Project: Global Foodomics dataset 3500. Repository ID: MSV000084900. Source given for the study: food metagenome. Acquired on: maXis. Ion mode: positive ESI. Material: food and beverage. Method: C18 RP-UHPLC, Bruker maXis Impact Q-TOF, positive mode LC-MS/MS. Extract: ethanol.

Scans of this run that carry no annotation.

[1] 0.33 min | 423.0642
**TALL [25-100%]** 365.1059
**MEDIUM [5-25%]** 203.0512, 244.0793, 366.1083
**SHORT [0-5%]** 185.0412, 367.1058

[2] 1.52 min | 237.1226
**TALL [25-100%]** 177.1024
**MEDIUM [5-25%]** 149.1086, 178.1038, 205.0959
**SHORT [0-5%]** 150.1052, 160.0756, 206.0995

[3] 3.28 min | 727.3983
**TALL [25-100%]** 727.4004
**MEDIUM [5-25%]** 226.1195, 313.1515, 323.1714, 410.2037, 412.2182, 481.2772, 509.2702, 622.3555, 630.3515, 709.3864
**SHORT [0-5%]** 491.2578, 525.3068, 623.3644

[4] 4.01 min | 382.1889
**TALL [25-100%]** 382.1892
**MEDIUM [5-25%]** 89.0601, 251.0920, 261.1307, 303.1444, 305.1552, 347.1691, 379.1827, 379.6831, 380.1821

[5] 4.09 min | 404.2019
**TALL [25-100%]** 404.2008
**MEDIUM [5-25%]** 99.0454, 375.2006, 391.1993, 401.6949

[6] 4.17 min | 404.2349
**TALL [25-100%]** 89.0608, 133.0837, 174.0716, 177.1106, 251.0808, 381.2004

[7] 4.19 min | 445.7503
**TALL [25-100%]** 89.0624, 99.0444, 111.0428, 133.0841, 177.1094, 347.1686, 349.1865, 375.1958, 391.1959, 393.2081, 419.2302, 423.2116, 435.2239, 437.2385

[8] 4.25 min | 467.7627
**TALL [25-100%]** 89.0592, 133.0859, 155.0717, 303.0526
**MEDIUM [5-25%]** 87.0426, 144.0794, 166.0927, 177.1155, 304.0518, 305.1598, 391.1937, 393.2077, 435.2237, 437.2404

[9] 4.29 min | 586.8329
**TALL [25-100%]** 89.0598, 131.0696, 133.0866, 155.0702, 177.1133, 243.1226, 261.1343, 305.1561, 349.1885, 393.2137, 437.2349, 481.2611

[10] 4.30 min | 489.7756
**TALL [25-100%]** 89.0596, 99.0443, 111.0457, 133.0861, 155.0715, 305.1572, 331.1772, 349.1860, 393.2112, 419.2174, 435.2195, 437.2332, 479.2526, 481.2544

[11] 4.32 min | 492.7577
**TALL [25-100%]** 492.7572
**MEDIUM [5-25%]** 133.0843, 349.1804, 393.2139, 435.2155, 437.2404, 463.2528, 489.7327

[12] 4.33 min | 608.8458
**TALL [25-100%]** 89.0615, 131.0697, 133.0863, 137.0616, 155.0711, 177.1118, 243.1208, 261.1242, 305.1528, 349.1834, 393.2081, 437.2328, 481.2633, 525.2907

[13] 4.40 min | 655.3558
**TALL [25-100%]** 652.3419, 655.3513
**MEDIUM [5-25%]** 89.0605, 133.0862, 437.2375, 481.2610, 652.8426, 653.3458
**SHORT [0-5%]** 177.1117, 261.1312, 305.1588, 349.1823, 393.2109, 653.8494

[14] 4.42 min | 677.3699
**TALL [25-100%]** 677.3638
**MEDIUM [5-25%]** 133.0854, 437.2365, 674.3528, 674.8569, 675.3578
**SHORT [0-5%]** 89.0600, 177.1134, 261.1326, 305.1560, 349.1840, 393.2105, 481.2627, 675.8625

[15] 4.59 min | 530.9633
**TALL [25-100%]** 89.0606, 133.0861, 177.1135, 261.1302, 305.1588, 349.1821, 393.2095, 437.2361, 481.2641, 525.2885, 526.2932
**MEDIUM [5-25%]** 287.1494, 438.2413, 482.2604

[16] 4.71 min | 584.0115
**TALL [25-100%]** 89.0606, 133.0854, 177.1119
**MEDIUM [5-25%]** 87.0448, 111.0431, 113.0590, 131.0725, 137.0601, 155.0678, 183.1513, 393.2094, 481.2555, 525.2872, 570.3205

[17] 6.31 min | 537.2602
**TALL [25-100%]** 119.0856, 123.0549, 135.0799
**MEDIUM [5-25%]** 120.0887, 124.0592, 147.0621, 281.1372, 415.2161
**SHORT [0-5%]** 107.0833, 111.0443, 124.0377, 129.0563, 136.0827, 416.2229

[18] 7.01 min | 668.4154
**TALL [25-100%]** 184.0730, 622.0278
**MEDIUM [5-25%]** 185.0767, 623.0291, 632.3908, 666.3932
**SHORT [0-5%]** 184.0315, 633.3989

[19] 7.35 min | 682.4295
**TALL [25-100%]** 184.0726
**MEDIUM [5-25%]** 185.0783, 632.3941, 633.3979, 679.4579, 680.4664
**SHORT [0-5%]** 337.2054

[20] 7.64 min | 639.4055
**TALL [25-100%]** 639.4053
**MEDIUM [5-25%]** 184.0711, 341.3127, 455.3370, 456.3414

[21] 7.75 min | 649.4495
**TALL [25-100%]** 184.0734, 649.4475
**MEDIUM [5-25%]** 337.1044
**SHORT [0-5%]** 185.0753, 509.3510, 512.3640

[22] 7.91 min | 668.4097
**TALL [25-100%]** 184.0730, 477.3606, 478.3614, 622.0268
**MEDIUM [5-25%]** 137.0584, 341.3086, 623.0363, 666.4246

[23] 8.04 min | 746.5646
**TALL [25-100%]** 89.0604, 133.0845, 177.1123, 184.0748, 547.3337, 575.5031, 603.5364, 604.5379, 746.5654
**MEDIUM [5-25%]** 134.0901, 221.1372, 576.5051, 577.5166, 605.5435

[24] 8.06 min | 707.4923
**TALL [25-100%]** 707.4920
**SHORT [0-5%]** 89.0599, 133.0872, 184.0724

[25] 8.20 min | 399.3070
**TALL [25-100%]** 399.3082
**MEDIUM [5-25%]** 175.0163, 337.2068
**SHORT [0-5%]** 86.0956, 124.9989, 184.0759, 319.1967, 331.2073, 338.2122, 355.2112

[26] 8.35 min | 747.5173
**TALL [25-100%]** 184.0747, 575.5047, 576.5063, 603.5358
**MEDIUM [5-25%]** 95.0844, 123.1174, 239.2376, 263.2393, 313.2725, 337.2727, 577.5095, 604.5376, 605.5432
**SHORT [0-5%]** 267.2667

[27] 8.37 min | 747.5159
**TALL [25-100%]** 184.0732, 575.5023, 576.5068, 603.5355
**MEDIUM [5-25%]** 109.1002, 263.2366, 313.2718, 337.2733, 577.5117, 604.5374, 605.5451
**SHORT [0-5%]** 123.1187, 135.1171, 239.2365

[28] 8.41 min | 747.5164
**TALL [25-100%]** 184.0735, 575.5034, 576.5086, 603.5362
**MEDIUM [5-25%]** 123.1174, 239.2363, 263.2355, 313.2728, 337.2745, 577.5083, 604.5381, 605.5455
**SHORT [0-5%]** 95.0853, 109.1005

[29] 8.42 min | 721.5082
**TALL [25-100%]** 184.0731, 721.5074
**MEDIUM [5-25%]** 577.5178
**SHORT [0-5%]** 185.0776, 308.2939, 578.5273, 718.6074, 719.6205

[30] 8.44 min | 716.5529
**TALL [25-100%]** 133.0853, 184.0731, 577.5145
**MEDIUM [5-25%]** 89.0603, 134.0850, 177.1142, 308.2963, 327.2020, 503.3006, 575.5065, 576.5161, 578.5319
**SHORT [0-5%]** 263.2391, 716.5540

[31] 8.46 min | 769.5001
**TALL [25-100%]** 184.0739, 195.0029, 629.5533, 769.4977
**MEDIUM [5-25%]** 575.5022, 576.5042, 577.5135, 597.4888, 630.5495
**SHORT [0-5%]** 164.0091, 196.0066, 337.2739, 603.5341, 631.5590

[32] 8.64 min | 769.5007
**TALL [25-100%]** 184.0724, 195.0035, 629.5508, 769.5042
**MEDIUM [5-25%]** 575.5037, 576.5081, 577.5045, 597.4930, 630.5546
**SHORT [0-5%]** 196.0093, 337.2722, 598.4873, 627.5317, 631.5663

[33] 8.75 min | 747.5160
**TALL [25-100%]** 184.0735, 575.5032, 576.5060, 603.5333
**MEDIUM [5-25%]** 109.1015, 239.2380, 263.2375, 313.2737, 337.2747, 577.5096, 604.5378, 605.5452
**SHORT [0-5%]** 123.1175, 185.0757

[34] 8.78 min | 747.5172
**TALL [25-100%]** 184.0735, 575.5037, 576.5060, 603.5349
**MEDIUM [5-25%]** 263.2379, 313.2733, 337.2722, 577.5120, 604.5381, 605.5454
**SHORT [0-5%]** 95.0862, 123.1171, 185.0770, 239.2359

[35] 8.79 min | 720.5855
**TALL [25-100%]** 184.0732
**MEDIUM [5-25%]** 185.0776, 577.5198, 578.5215, 717.6002, 718.6088, 720.5911
**SHORT [0-5%]** 125.0018, 308.2998, 579.5354

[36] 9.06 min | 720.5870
**TALL [25-100%]** 184.0735
**MEDIUM [5-25%]** 185.0765, 577.5195, 717.6015, 718.6022, 720.5911
**SHORT [0-5%]** 411.3464, 433.3251, 439.3775, 576.5023, 578.5236, 579.5311

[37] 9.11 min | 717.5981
**TALL [25-100%]** 184.0732, 717.6026
**MEDIUM [5-25%]** 575.5040, 576.5052, 577.5185, 578.5214
**SHORT [0-5%]** 123.1207, 185.0748, 306.2766, 411.3512, 439.3748, 579.5325, 601.5176

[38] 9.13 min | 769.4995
**TALL [25-100%]** 184.0733, 195.0032, 629.5513
**MEDIUM [5-25%]** 575.5053, 576.5063, 597.4838, 630.5543, 769.4986
**SHORT [0-5%]** 123.1177, 196.0058, 263.2362, 293.2892, 577.5190, 631.5511

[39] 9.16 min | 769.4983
**TALL [25-100%]** 184.0732, 195.0034, 629.5494
**MEDIUM [5-25%]** 575.5063, 576.5095, 597.4858, 630.5522, 769.4983
**SHORT [0-5%]** 164.0089, 196.0047, 263.2365, 577.5134, 598.4929, 709.5178

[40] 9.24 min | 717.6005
**TALL [25-100%]** 184.0730, 575.5020, 717.5991
**MEDIUM [5-25%]** 439.3766, 576.5038, 577.5200, 578.5269, 579.5368
**SHORT [0-5%]** 185.0759, 239.2354, 308.2952, 313.2694, 411.3419, 433.3308

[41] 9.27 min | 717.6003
**TALL [25-100%]** 184.0736, 575.5036, 717.6011
**MEDIUM [5-25%]** 433.3305, 576.5064, 577.5161, 578.5173, 579.5372
**SHORT [0-5%]** 185.0731, 239.2358, 306.2829, 411.3500, 439.3768, 601.5137

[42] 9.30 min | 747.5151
**TALL [25-100%]** 184.0733, 575.5028, 576.5061
**MEDIUM [5-25%]** 185.0764, 313.2744, 337.2739, 577.5121, 603.5341, 604.5386, 605.5460, 744.6220
**SHORT [0-5%]** 123.1174, 239.2364, 263.2358

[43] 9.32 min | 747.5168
**TALL [25-100%]** 184.0737, 575.5036, 576.5068
**MEDIUM [5-25%]** 185.0775, 313.2762, 337.2738, 577.5103, 603.5350, 604.5376, 605.5495, 744.6199
**SHORT [0-5%]** 239.2353, 263.2379, 606.5527

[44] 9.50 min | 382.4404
**TALL [25-100%]** 382.4417
**MEDIUM [5-25%]** 184.0708, 236.2385
**SHORT [0-5%]** 158.1835

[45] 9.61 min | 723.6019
**TALL [25-100%]** 184.0736, 723.6008
**SHORT [0-5%]** 124.9974, 185.0765, 439.3811, 720.5950, 721.6010

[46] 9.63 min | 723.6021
**TALL [25-100%]** 184.0730, 723.6033
**MEDIUM [5-25%]** 185.0780, 720.5994
**SHORT [0-5%]** 439.3743, 721.5919

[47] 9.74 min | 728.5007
**TALL [25-100%]** 728.4966
**MEDIUM [5-25%]** 184.0745, 337.1067, 339.2889, 589.4813, 591.5338
**SHORT [0-5%]** 233.1738, 277.2155, 447.2921, 505.3411, 563.3808

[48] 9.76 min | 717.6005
**TALL [25-100%]** 184.0732, 575.5019, 717.6009
**MEDIUM [5-25%]** 411.3468, 439.3806, 576.5022, 577.5119, 579.5334, 601.5156
**SHORT [0-5%]** 99.0788, 306.2745, 412.3459, 461.3589, 621.4165

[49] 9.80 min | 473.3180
**TALL [25-100%]** 305.1288, 361.1933
**MEDIUM [5-25%]** 184.0724, 249.0663, 306.1335, 362.1940, 417.2566, 418.2581
**SHORT [0-5%]** 363.1945, 471.3306, 473.3239

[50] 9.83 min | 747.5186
**TALL [25-100%]** 184.0732, 575.5049, 576.5049
**MEDIUM [5-25%]** 185.0753, 239.2354, 263.2398, 313.2733, 337.2718, 577.5087, 603.5326, 604.5374, 605.5525, 744.6204, 745.6225

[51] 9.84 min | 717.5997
**TALL [25-100%]** 184.0728, 717.6011
**MEDIUM [5-25%]** 411.3419, 433.3293, 439.3808, 575.5038, 576.5062, 577.5154, 579.5356
**SHORT [0-5%]** 239.2399, 306.2819, 440.3873, 461.3645, 601.5129

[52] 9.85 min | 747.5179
**TALL [25-100%]** 184.0736, 575.5023, 576.5076
**MEDIUM [5-25%]** 123.1178, 185.0768, 239.2383, 337.2715, 577.5125, 603.5343, 604.5353, 605.5512, 743.6149, 744.6135, 745.6191

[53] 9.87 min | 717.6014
**TALL [25-100%]** 717.6005
**MEDIUM [5-25%]** 184.0735, 411.3455, 433.3304, 439.3752, 461.3558, 575.5024, 576.5074, 577.5109, 579.5327
**SHORT [0-5%]** 99.0809, 412.3438, 440.3879, 601.5211

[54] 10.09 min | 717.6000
**TALL [25-100%]** 717.6007
**MEDIUM [5-25%]** 184.0741, 411.3455, 433.3255, 575.5002
**SHORT [0-5%]** 412.3479, 439.3786, 461.3587, 576.5047, 577.5206, 579.5283, 580.5322, 601.5206, 602.5247

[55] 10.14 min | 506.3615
**TALL [25-100%]** 504.5399, 506.3659

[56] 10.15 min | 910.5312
**TALL [25-100%]** 305.9807, 910.5229
**MEDIUM [5-25%]** 303.9812, 306.9819, 743.6145, 744.6176
**SHORT [0-5%]** 268.0000, 283.9975, 307.9812, 605.5447, 606.5608, 770.6464, 907.7779, 908.5365

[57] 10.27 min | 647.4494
**TALL [25-100%]** 647.4476
**MEDIUM [5-25%]** 391.2079, 467.3756, 475.3415, 489.3557
**SHORT [0-5%]** 95.0859, 195.0962, 453.3496, 476.3406, 490.3564, 644.4241

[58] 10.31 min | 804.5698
**TALL [25-100%]** 146.9820, 184.0738, 605.5499, 627.5316, 751.5277
**MEDIUM [5-25%]** 86.0988, 117.0921, 157.1214, 175.1282, 233.1790, 447.2889, 505.3320, 679.4664, 743.6147

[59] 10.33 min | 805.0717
**TALL [25-100%]** 146.9815, 184.0740, 605.5509, 627.5319, 751.5289
**MEDIUM [5-25%]** 117.0901, 175.1360, 389.2502, 447.2978, 505.3349, 563.3802, 606.5551, 621.4146, 679.4568

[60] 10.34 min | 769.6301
**TALL [25-100%]** 184.0735
**MEDIUM [5-25%]** 185.0773, 195.0032, 629.5526, 769.6313
**SHORT [0-5%]** 124.9987, 575.5010, 576.5091, 630.5568

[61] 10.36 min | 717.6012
**TALL [25-100%]** 717.6002
**MEDIUM [5-25%]** 184.0703, 411.3444, 433.3304, 439.3791, 461.3570, 579.5342
**SHORT [0-5%]** 239.2370, 440.3818, 575.4976, 577.5212, 580.5359, 601.5165, 602.5220

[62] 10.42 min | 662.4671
**TALL [25-100%]** 405.2259, 489.3543, 662.4686
**MEDIUM [5-25%]** 195.0982, 383.2428, 406.2230, 467.3733, 490.3586
**SHORT [0-5%]** 109.0999, 155.1080, 196.1017, 239.2444, 468.3676, 491.3631

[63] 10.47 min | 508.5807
**TALL [25-100%]** 508.5818
**SHORT [0-5%]** 184.0773

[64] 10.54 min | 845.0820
**TALL [25-100%]** 845.0825
**MEDIUM [5-25%]** 117.0914, 123.0546, 184.0751, 563.3807, 843.5680
**SHORT [0-5%]** 175.1303, 389.2541, 447.2934, 505.3368, 621.4207, 679.4621, 841.6948, 842.6976

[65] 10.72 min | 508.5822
**TALL [25-100%]** 508.5810
**SHORT [0-5%]** 506.5563

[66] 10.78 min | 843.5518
**TALL [25-100%]** 843.5582
**MEDIUM [5-25%]** 123.0539, 184.0752, 533.3400, 577.5236, 591.3689, 841.5771, 841.6851
**SHORT [0-5%]** 87.0448, 229.1451, 417.2474, 475.2863, 649.4157, 765.4964

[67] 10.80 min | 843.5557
**TALL [25-100%]** 184.0727, 843.5579
**MEDIUM [5-25%]** 87.0452, 123.0549, 475.2915, 823.5475, 841.6829

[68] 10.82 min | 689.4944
**TALL [25-100%]** 689.4960
**MEDIUM [5-25%]** 195.1023, 405.2223, 495.4131, 517.3907, 521.3912
**SHORT [0-5%]** 496.4033, 687.7776

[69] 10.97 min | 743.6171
**TALL [25-100%]** 743.6183
**MEDIUM [5-25%]** 184.0747, 263.2384, 337.2632, 437.3661, 439.3759, 461.3573, 575.5019, 599.5073, 600.5147, 601.5095, 605.5589, 741.8210

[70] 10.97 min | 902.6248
**TALL [25-100%]** 902.6223
**MEDIUM [5-25%]** 186.1251
**SHORT [0-5%]** 117.0925, 157.1042, 175.1324, 326.0665, 389.2508, 447.2836, 563.3705, 601.5160, 621.4165, 679.4644, 737.4927, 900.1500

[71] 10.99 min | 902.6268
**TALL [25-100%]** 902.6233
**MEDIUM [5-25%]** 679.4611
**SHORT [0-5%]** 157.1239, 175.1319, 186.1217, 283.9940, 313.2021, 505.3373, 601.5214, 603.5292, 621.4270, 737.5021

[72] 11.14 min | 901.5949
**TALL [25-100%]** 901.5975
**MEDIUM [5-25%]** 175.1332, 475.2840, 707.4546
**SHORT [0-5%]** 200.1232, 229.1424, 591.3776, 649.4227, 650.4138, 899.1315

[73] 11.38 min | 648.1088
**TALL [25-100%]** 648.1082
**MEDIUM [5-25%]** 264.2755, 438.2830

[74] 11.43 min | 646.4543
**TALL [25-100%]** 264.2677, 313.1970, 380.2670, 389.2502, 447.3002, 496.3241, 496.8298, 510.8253

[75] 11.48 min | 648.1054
**TALL [25-100%]** 648.1057
**MEDIUM [5-25%]** 264.2704, 438.2910
**SHORT [0-5%]** 351.2245, 359.2112, 389.2495, 423.2610, 505.3320

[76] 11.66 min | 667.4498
**TALL [25-100%]** 667.4498
**MEDIUM [5-25%]** 447.2888
**SHORT [0-5%]** 496.3362, 664.4400

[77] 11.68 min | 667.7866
**TALL [25-100%]** 667.7886
**MEDIUM [5-25%]** 389.2594, 409.2670, 563.3759
**SHORT [0-5%]** 186.1263, 591.3772, 621.4129

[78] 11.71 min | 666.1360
**TALL [25-100%]** 117.0921, 313.2054, 371.2460, 409.2685, 438.2856, 452.2939, 563.3756, 663.4216, 663.5040

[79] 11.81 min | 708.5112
**TALL [25-100%]** 495.2657, 551.3289, 552.3333, 607.3910, 608.3953, 663.4550, 664.4568
**MEDIUM [5-25%]** 439.2020, 496.2712, 553.3348, 609.4012, 665.4646
**SHORT [0-5%]** 497.2724, 708.5137

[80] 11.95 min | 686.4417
**TALL [25-100%]** 686.4459
**MEDIUM [5-25%]** 394.2469, 438.2890, 496.3280, 649.4172, 670.7834, 671.7869, 683.4169

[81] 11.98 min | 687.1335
**TALL [25-100%]** 685.4350, 687.1359
**MEDIUM [5-25%]** 679.4616
**SHORT [0-5%]** 186.1238, 564.3769, 621.4119

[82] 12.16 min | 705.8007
**TALL [25-100%]** 703.5467, 705.8007
**MEDIUM [5-25%]** 293.2087, 321.2391, 394.2503, 447.3067, 607.3928, 641.5114, 690.1190, 690.4658, 703.3899
**SHORT [0-5%]** 417.2489, 642.5229

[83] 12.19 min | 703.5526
**TALL [25-100%]** 703.5475
**MEDIUM [5-25%]** 321.2411, 447.3009
**SHORT [0-5%]** 615.5027, 616.4940, 690.4744

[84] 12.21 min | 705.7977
**TALL [25-100%]** 703.5484, 705.7992
**MEDIUM [5-25%]** 293.2096, 321.2342, 447.2977, 615.4937, 617.4989

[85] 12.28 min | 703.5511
**TALL [25-100%]** 703.5466
**MEDIUM [5-25%]** 293.2112, 321.2427, 447.3031, 615.4946, 616.5040, 701.5400
**SHORT [0-5%]** 438.2774

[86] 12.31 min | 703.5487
**TALL [25-100%]** 703.5519
**MEDIUM [5-25%]** 293.2059, 321.2382, 389.2467, 447.3006, 496.3265, 524.3406, 583.3944, 615.4945, 616.4928, 617.4993, 618.5129

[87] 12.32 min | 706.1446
**TALL [25-100%]** 703.5518, 704.5551, 706.1454
**MEDIUM [5-25%]** 321.2359, 409.2673
**SHORT [0-5%]** 383.3228, 447.2907, 525.8495, 563.3714

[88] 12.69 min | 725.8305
**TALL [25-100%]** 725.8293
**MEDIUM [5-25%]** 685.4325
**SHORT [0-5%]** 438.2870

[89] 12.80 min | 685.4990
**TALL [25-100%]** 617.5118, 618.5173
**MEDIUM [5-25%]** 90.9749, 619.5084
**SHORT [0-5%]** 620.4935, 683.5236

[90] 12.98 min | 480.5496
**TALL [25-100%]** 480.5513
**SHORT [0-5%]** 242.2839

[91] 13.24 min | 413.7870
**TALL [25-100%]** 339.2217, 357.2321
**MEDIUM [5-25%]** 86.0977, 124.9989, 163.0163, 184.0748, 321.2132, 322.2132, 340.2221, 341.2336, 342.2406, 359.2484, 360.2557
**SHORT [0-5%]** 164.0171
